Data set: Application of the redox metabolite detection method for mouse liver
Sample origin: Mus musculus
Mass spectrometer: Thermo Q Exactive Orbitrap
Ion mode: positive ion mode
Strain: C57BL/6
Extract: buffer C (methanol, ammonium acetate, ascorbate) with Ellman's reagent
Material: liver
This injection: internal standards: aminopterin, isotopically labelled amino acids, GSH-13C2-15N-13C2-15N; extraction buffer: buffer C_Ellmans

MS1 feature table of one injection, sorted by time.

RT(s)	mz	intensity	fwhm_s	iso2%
276	933.865	3.3e4	16	-
276	317.149	3.1e4	37	-
276	173.154	3.0e4	13	-
276	446.121	2.9e4	16	-
276	522.356	2.8e4	16	-
277	905.835	1.0e5	68	-
277	600.520	9.3e4	130	-
277	824.769	7.7e4	47	-
277	297.180	6.7e4	27	-
277	242.223	5.9e4	62	-
277	338.342	3.4e4	22	-
277	337.143	3.1e4	31	-
277	329.159	2.9e4	13	-
279	171.076	1.6e5	22	-
279	448.290	1.4e5	161	-
279	392.287	1.3e5	302	-
279	878.814	1.2e5	71	-
279	465.377	7.5e4	268	-
279	804.942	7.3e4	24	-
279	864.799	6.1e4	49	-
279	346.222	4.8e4	27	-
279	862.784	4.2e4	52	-
279	205.137	3.7e4	33	-
279	210.134	3.7e4	15	-
279	629.553	3.6e4	7	-
279	138.055	3.5e4	43	-
279	929.835	3.2e4	40	-
279	682.596	3.1e4	12	-
279	138.091	2.6e4	10	-
279	177.141	2.6e4	18	-
280	417.114	1.4e5	24	-
280	427.139	9.7e4	28	-
280	344.206	7.0e4	30	-
280	408.971	6.4e4	27	-
280	852.798	6.1e4	91	-
280	796.737	5.7e4	79	-
280	607.969	4.8e4	22	-
280	215.139	4.2e4	61	-
280	821.741	4.0e4	35	-
280	308.279	3.8e4	94	-
280	795.725	3.5e4	34	-
280	360.977	3.3e4	18	-
281	166.073	1.1e5	21	-
281	281.099	3.9e4	16	-
283	378.358	4.5e4	27	-
283	190.014	3.6e4	15	-
283	237.087	3.4e4	15	-
284	418.107	2.3e5	24	-
284	301.049	1.8e5	40	-
284	166.093	5.2e4	7	-
284	326.378	4.4e4	131	-
284	183.102	2.8e4	19	-
286	438.092	9.3e4	25	-
286	142.069	6.9e4	24	-
286	146.118	6.2e4	25	-
286	932.860	5.9e4	74	-
286	242.284	3.6e4	13	-
286	208.191	3.6e4	80	-
286	284.331	3.5e4	19	-
286	252.159	3.3e4	84	-
286	411.179	3.1e4	15	-
286	483.408	2.5e4	18	-
287	75.093	3.1e4	16	-
287	466.907	2.6e4	10	-
289	308.117	1.0e5	34	-
289	177.055	3.6e4	10	-
289	102.099	3.1e4	56	-
289	139.075	3.0e4	13	-
289	422.384	2.9e4	10	-
289	480.234	2.8e4	30	-
289	769.556	2.8e4	9	-
290	226.159	3.8e4	31	-
290	116.071	3.6e4	33	-
290	127.112	2.5e4	13	-
292	244.190	5.5e4	172	-
292	187.108	5.0e4	45	-
292	255.145	4.9e4	45	-
292	203.183	4.4e4	128	-
292	128.101	4.1e4	18	-
293	103.054	1.9e5	21	-
293	149.060	1.4e5	22	-
293	371.032	7.4e4	19	-
293	190.086	7.1e4	22	-
293	155.154	5.0e4	116	-
293	432.238	5.0e4	125	-
293	193.083	4.9e4	15	-
293	404.236	4.0e4	28	-
293	334.338	3.5e4	28	-
293	121.078	3.2e4	10	-
295	131.049	9.9e4	21	-
295	175.111	7.9e4	18	-
295	298.114	6.5e4	19	-
295	167.084	6.4e4	19	-
295	362.211	4.3e4	93	-
295	205.137	3.2e4	28	-
295	792.706	3.1e4	53	-
295	330.060	2.5e4	12	-
295	222.113	2.5e4	16	-
296	118.065	1.2e5	24	-
296	158.124	4.4e4	10	-
